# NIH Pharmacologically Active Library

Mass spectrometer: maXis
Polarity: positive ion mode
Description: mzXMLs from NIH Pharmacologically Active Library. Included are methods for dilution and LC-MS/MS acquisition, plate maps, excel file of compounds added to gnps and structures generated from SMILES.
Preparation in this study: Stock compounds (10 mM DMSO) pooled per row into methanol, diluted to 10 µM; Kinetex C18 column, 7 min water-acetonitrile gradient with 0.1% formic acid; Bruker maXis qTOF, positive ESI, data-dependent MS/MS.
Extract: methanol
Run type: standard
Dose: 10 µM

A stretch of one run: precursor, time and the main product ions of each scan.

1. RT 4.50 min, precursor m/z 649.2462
strong (>30%): 183.011 200.038 243.045 325.120
medium (5-30%): 51.060 75.085 91.055 94.095 113.015 119.049 124.121 127.004 137.061 141.029 144.008 147.056 150.851 158.963 174.989 182.025 183.046 184.015 199.981 200.094 201.033 202.029 244.046 244.135 245.022 325.069 326.130 327.119 341.222 347.100 353.844 354.084

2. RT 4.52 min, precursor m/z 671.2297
strong (>30%): 347.104
medium (5-30%): 222.019 223.018 247.999 348.107 363.075 399.086 417.107
weak (<5%): 115.121 140.106 163.808 180.813 228.015 237.984 246.026 257.000 274.209 276.031 298.985 317.020 335.017 349.098 365.111 369.085 381.088 390.080 417.083

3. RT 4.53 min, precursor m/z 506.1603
strong (>30%): 119.051 183.014 200.039 222.021 228.019 230.027 237.025 246.028 262.999 274.012 291.064 347.098 363.064 381.081 399.091 474.055
medium (5-30%): 118.044 147.055 154.039 179.000 195.075 201.049 218.065 219.015 229.038 237.992 238.016 300.066 312.279 332.862 361.966 397.894 400.045 418.078 459.067 503.290

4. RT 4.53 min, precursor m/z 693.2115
strong (>30%): 369.085 370.083
medium (5-30%): 124.078 149.992 165.122 172.933 215.051 215.182 229.804 232.039 236.031 248.000 258.912 262.115 274.967 279.787 333.098 340.102 341.126 347.108 348.106 363.065 371.072 377.104 381.080 381.111 399.079 448.190 466.208 482.008 532.699 566.116 610.132 611.145 674.219 676.218

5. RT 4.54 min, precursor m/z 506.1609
strong (>30%): 119.048 200.036 237.018 237.985 246.027 255.992 274.005 280.983 292.013 300.074 317.011 347.098 363.068 381.080 399.090 437.017
medium (5-30%): 81.990 150.942 200.068 201.046 222.033 228.017 228.064 229.910 243.036 247.024 275.006 299.004 335.010 343.166 382.085 400.081 401.088 417.103 455.026 503.309

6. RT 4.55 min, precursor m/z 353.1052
strong (>30%): 76.003 101.932 132.997 147.013 149.968 176.982 183.006 195.047 199.956 200.038 228.019 235.038 237.121 237.984 239.055 246.025 255.992 274.007 275.007 283.987 292.019 295.009 299.002 321.112
medium (5-30%): 95.946 150.097 152.044 239.080 240.912 247.023 258.022 262.973 291.842 296.015 317.034 322.758

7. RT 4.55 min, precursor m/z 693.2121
strong (>30%): 369.084
medium (5-30%): 105.870 124.014 142.078 175.888 183.009 215.851 243.999 251.132 260.073 265.091 276.153 302.128 305.013 320.040 347.100 364.712 365.165 366.129 369.032 369.159 370.090 385.089 387.098 388.090 399.084 419.108 446.191 466.212 496.127 568.121 582.144 673.181 674.211 675.162 690.118

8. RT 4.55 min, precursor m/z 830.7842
strong (>30%): 200.036 237.020 243.042 325.121 353.099 354.098 363.065 381.076 399.085 400.094 417.101 480.196
medium (5-30%): 90.109 100.112 183.012 219.010 228.025 238.013 246.026 247.017 248.017 255.025 276.974 282.075 290.928 300.059 355.107 362.108 364.087 365.061 462.168 473.051 474.040 606.084 687.191 688.204

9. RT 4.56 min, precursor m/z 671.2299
strong (>30%): 347.102
medium (5-30%): 200.037 222.019 237.025 247.998 255.998 348.107 349.109 363.069 369.095 381.083 399.089
weak (<5%): 119.046 122.089 219.009 223.017 224.015 240.029 243.044 255.040 348.006 353.103 354.119 382.078 400.092 473.036

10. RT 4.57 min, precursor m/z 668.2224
strong (>30%): 347.103
medium (5-30%): 147.937 149.075 164.159 199.129 200.043 201.049 222.022 223.090 243.042 245.855 246.009 247.999 257.891 266.012 281.999 282.042 284.118 288.016 344.089 347.876 348.103 353.106 354.110 355.092 364.067 381.085 399.090 401.089 449.996 453.426 481.178 584.345 590.239 606.107 608.118

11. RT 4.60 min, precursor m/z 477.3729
strong (>30%): 250.178 251.181
medium (5-30%): 104.854 120.871 158.056 158.941 193.225 211.039 229.032 243.060 251.122 252.177 253.047 267.152 277.120 314.336 326.161 329.140 339.020 339.841 368.111 395.013 404.116 466.096 475.324
weak (<5%): 251.946

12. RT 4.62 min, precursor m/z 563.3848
strong (>30%): 180.974 187.920 188.065 217.102 219.171 250.164 270.972 313.201 323.234 335.690 338.921 341.215 359.879 373.796 387.193 405.766 409.946 428.861 429.303 433.022 440.016 446.213 469.032 511.895 523.397 527.060 537.483 541.954
medium (5-30%): 292.199 510.028

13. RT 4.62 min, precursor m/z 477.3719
strong (>30%): 250.178 251.183
medium (5-30%): 95.081 99.051 108.885 122.902 139.036 152.012 184.990 221.141 235.127 241.106 249.155 250.083 250.892 251.229 252.189 266.161 278.942 282.022 319.189 327.881 337.055 337.088 368.883 401.053 452.139 475.324
weak (<5%): 235.985 250.917 272.087 282.353 366.128

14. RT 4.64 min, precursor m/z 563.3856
strong (>30%): 84.074 102.115 168.105 177.998 192.905 225.056 250.180 266.178 281.808 316.875 318.052 334.233 346.893 347.152 347.201 358.170 362.871 401.990 402.417 434.792 448.435 461.155 461.972 475.975 486.063 498.502 500.531 520.296 535.989 537.695 540.310 545.458 557.441 558.257 558.861 561.330

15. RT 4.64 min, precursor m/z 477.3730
strong (>30%): 250.178
medium (5-30%): 65.023 97.008 137.931 187.034 194.162 207.005 233.126 249.727 249.994 251.174 251.722 252.180 266.847 275.109 278.211 284.162 292.026 294.043 345.856 430.289 475.295 475.342 475.472
weak (<5%): 251.223 253.741 260.137 263.063 445.040

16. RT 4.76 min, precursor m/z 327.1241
strong (>30%): 69.061 96.943 140.844 157.901 159.066 167.000 215.086 229.081 229.111 232.209 233.073 234.075 235.086 247.087 248.094 254.150 283.113 325.232
medium (5-30%): 185.158 248.951 249.102

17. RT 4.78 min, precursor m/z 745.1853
strong (>30%): 234.083 248.100
medium (5-30%): 233.075 235.089 249.103 250.114 311.053 313.068 314.073 327.084 328.087 355.078 373.084
weak (<5%): 124.963 169.033 236.096 247.092 294.107 315.063 329.102

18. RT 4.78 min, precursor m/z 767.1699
strong (>30%): 351.083 395.071 396.073 411.039 447.062
medium (5-30%): 65.918 118.941 119.976 166.933 184.012 229.003 233.081 248.095 276.084 306.016 327.093 330.098 351.050 352.083 366.079 369.090 395.683 397.220 410.031 413.037 413.077 414.088 421.050 422.096 429.043 512.112 549.104 586.644 664.701 675.086 740.342

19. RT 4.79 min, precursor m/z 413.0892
strong (>30%): 233.075 234.082 248.097
medium (5-30%): 49.956 139.883 154.081 170.155 171.093 184.117 198.106 207.054 217.005 217.085 220.074 222.077 225.116 225.164 231.089 233.041 235.089 236.097 242.053 245.072 246.087 247.093 248.295 249.101 267.801 275.110 281.097 294.113 295.109 311.049 312.054 327.096 356.046

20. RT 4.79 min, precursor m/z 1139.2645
strong (>30%): 395.070 396.075
medium (5-30%): 90.043 200.920 218.921 234.039 290.162 328.090 329.098 351.091 366.102 371.100 379.086 380.067 392.050 395.814 397.082 398.082 400.448 402.134 404.965 413.079 448.052 478.010 505.517 521.105 534.622 557.108 579.598 671.976 725.069 725.535 788.166 806.148 867.137 996.929

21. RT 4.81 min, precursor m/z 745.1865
strong (>30%): 234.084 248.099 313.068 327.087
medium (5-30%): 233.077 235.090 249.102 250.112 311.054 314.072 329.103 373.087
weak (<5%): 236.096 247.091 276.095 294.108 315.066 328.087 355.074 356.087

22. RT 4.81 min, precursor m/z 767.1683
strong (>30%): 395.069 396.075 413.077
medium (5-30%): 102.065 114.096 158.154 183.017 203.021 209.112 227.004 235.090 248.100 250.116 251.861 265.049 327.089 329.079 329.104 331.071 351.081 357.083 358.088 375.105 376.077 382.154 392.112 396.131 397.071 411.036 429.016 429.042 434.021 440.079 447.033 523.639 585.607

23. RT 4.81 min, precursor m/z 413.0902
strong (>30%): 233.078 234.082 247.093 248.100
medium (5-30%): 72.921 82.966 118.941 124.118 130.075 136.962 163.871 169.004 177.783 178.950 201.866 211.117 215.087 220.078 226.037 227.088 230.112 233.005 233.795 235.087 236.108 245.131 249.104 261.073 267.084 270.815 281.100 289.979 294.064 311.085 328.081 379.338

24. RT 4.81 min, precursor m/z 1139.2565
strong (>30%): 395.072
medium (5-30%): 248.101 250.116 329.100 379.057 392.068 396.075 397.069 401.082 413.083 414.083 429.047 556.117
weak (<5%): 110.089 134.115 235.206 291.078 327.087 333.829 335.176 355.077 366.078 381.916 390.077 393.073 398.085 401.060 411.040 447.063 512.103 521.637 552.631 577.773 608.580 801.156 803.174

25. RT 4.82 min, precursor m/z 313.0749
strong (>30%): 233.075 234.084
medium (5-30%): 51.899 72.019 97.992 107.100 116.106 117.070 119.946 133.905 134.953 140.918 141.026 170.080 178.779 197.045 199.132 231.010 232.079 233.223 234.837 235.051 235.084 236.074 257.052 265.062 284.152 296.231

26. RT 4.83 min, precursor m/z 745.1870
strong (>30%): 234.084 248.101
medium (5-30%): 233.076 235.089 249.104 250.115 311.052 313.070 327.085
weak (<5%): 276.093 294.102 314.072 329.097 355.079 373.093

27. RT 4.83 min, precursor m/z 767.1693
strong (>30%): 329.095 395.072 396.074
medium (5-30%): 118.948 147.065 164.052 170.997 234.084 237.829 248.100 249.101 250.102 266.064 311.049 327.087 351.084 357.162 366.080 375.101 395.021 395.768 396.245 397.067 398.073 412.024 413.084 414.079 416.992 418.041 427.017 429.053 447.054 514.158 521.623 722.000 739.983

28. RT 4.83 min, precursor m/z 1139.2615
strong (>30%): 395.072 396.077 413.081
medium (5-30%): 160.069 229.066 248.100 250.118 262.073 327.087 330.105 331.017 351.072 359.882 366.087 370.298 371.970 372.980 375.092 393.068 395.853 397.064 397.078 401.077 412.392 414.082 415.084 447.050 544.612 554.681 556.102 566.490 580.637 600.111 724.028 760.134 802.119

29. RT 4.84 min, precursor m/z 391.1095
strong (>30%): 102.061 149.021 170.072 185.117 189.054 224.149 233.073 234.083 235.080 248.093 249.098 302.170 313.078 316.075 360.256
medium (5-30%): 107.919 220.065 251.078 287.135 311.081 313.138 323.231 348.132 359.245 369.712

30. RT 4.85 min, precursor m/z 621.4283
strong (>30%): 109.047 124.962 222.906 228.991 248.179 248.907 250.171 255.147 290.087 292.074 321.680 356.838 365.728 366.959 384.078 412.263 419.854 426.027 428.779 435.195 443.187 448.073 454.877 519.470 540.986 545.263 546.881 559.167 571.414 582.898 601.350 617.712

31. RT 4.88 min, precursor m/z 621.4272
strong (>30%): 195.097 199.056 202.899 233.159 250.180 268.240 270.962 271.156 278.108 280.170 313.205 331.205 350.084 357.154 359.256 371.218 381.803 393.093 399.759 405.389 421.507 425.119 428.894 431.164 443.157 451.949 458.803 460.378 487.323 501.422 508.250 515.089 538.549 546.388 559.125 619.554

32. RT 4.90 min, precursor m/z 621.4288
strong (>30%): 139.071 152.147 155.058 165.017 166.093 190.013 220.035 257.151 272.314 274.159 281.242 283.863 285.892 286.818 295.184 322.912 339.948 360.377 363.915 365.439 371.224 392.837 394.954 400.882 414.431 431.024 438.844 476.514 487.319 497.179 503.375 556.995 559.214 566.760 586.305 618.900

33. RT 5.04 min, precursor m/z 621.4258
strong (>30%): 621.418
medium (5-30%): 124.996 159.969 207.126 223.902 239.108 254.207 288.033 290.250 302.890 309.805 342.109 345.882 356.203 410.850 422.190 436.209 436.750 438.361 441.053 459.913 471.981 520.233 530.736 547.445 552.743 566.477 577.075 579.176 613.920 618.549 619.374 619.408
weak (<5%): 213.100

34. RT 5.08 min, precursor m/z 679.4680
strong (>30%): 679.467
medium (5-30%): 121.898 159.089 233.187 259.130 272.899 287.136 293.910 320.147 323.077 333.851 341.933 347.149 350.081 365.066 371.897 382.998 402.210 409.270 410.241 447.766 448.427 480.821 490.765 494.737 500.999 504.761 518.854 529.805 536.335 559.172 638.251 656.639 671.966

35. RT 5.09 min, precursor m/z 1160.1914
strong (>30%): 239.161
medium (5-30%): 128.947 171.987 183.184 219.876 240.162 241.066 245.100 247.089 257.176 266.171 279.188 397.887 413.294 461.006 576.052 593.799 690.291 707.088 746.919 758.972 770.851 822.447 830.996 831.656 852.569 885.696 918.235 943.966 944.015 957.941 987.669 992.322 1026.192 1041.679 1050.711

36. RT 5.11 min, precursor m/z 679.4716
strong (>30%): 210.124 233.132 261.915 269.180 270.874 284.018 301.931 302.163 328.869 343.819 372.427 376.865 377.344 405.009 408.859 423.221 426.840 445.973 467.189 472.218 487.324 518.128 532.708 571.927 591.425 605.814 612.396 633.427 640.187 646.022 648.807 669.125 671.238 672.445 675.530 677.393

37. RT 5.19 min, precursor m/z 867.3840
strong (>30%): 453.168 454.170
medium (5-30%): 199.132 437.170 437.200 452.097 455.174 455.221
weak (<5%): 135.008 193.200 198.229 204.029 261.114 334.076 339.174 339.203 353.998 390.824 392.865 396.126 406.295 423.827 434.191 438.177 439.197 451.483 453.257 453.791 454.238 456.160 459.021 483.998 555.207 684.732 692.860 718.496

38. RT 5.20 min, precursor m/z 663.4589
strong (>30%): 313.095 383.136 419.014 437.198 438.194 439.197 470.990 495.273
medium (5-30%): 186.917 193.164 218.779 221.878 248.941 249.150 249.193 269.043 310.085 315.986 329.061 352.195 364.929 401.835 424.836 428.849 440.217 495.242 495.423 496.243 496.274 496.309 507.739 551.296 551.351 552.320 588.123 609.749

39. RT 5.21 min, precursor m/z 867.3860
strong (>30%): 453.166 454.168
medium (5-30%): 455.168
weak (<5%): 331.828 350.822 356.372 379.043 407.182 437.192 453.083 454.098 456.162 457.182 502.036 587.086 666.733 677.911

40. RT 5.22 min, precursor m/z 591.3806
strong (>30%): 99.000 120.089 180.171 185.012 243.128 263.121 336.923 350.863 372.250 382.071 388.898 388.925 395.203 426.133 430.978 435.191 437.185 437.229 438.212 439.177 455.858 482.545 486.458 487.305 500.806 545.358 546.332 546.372 588.572
medium (5-30%): 307.860 398.343 556.614
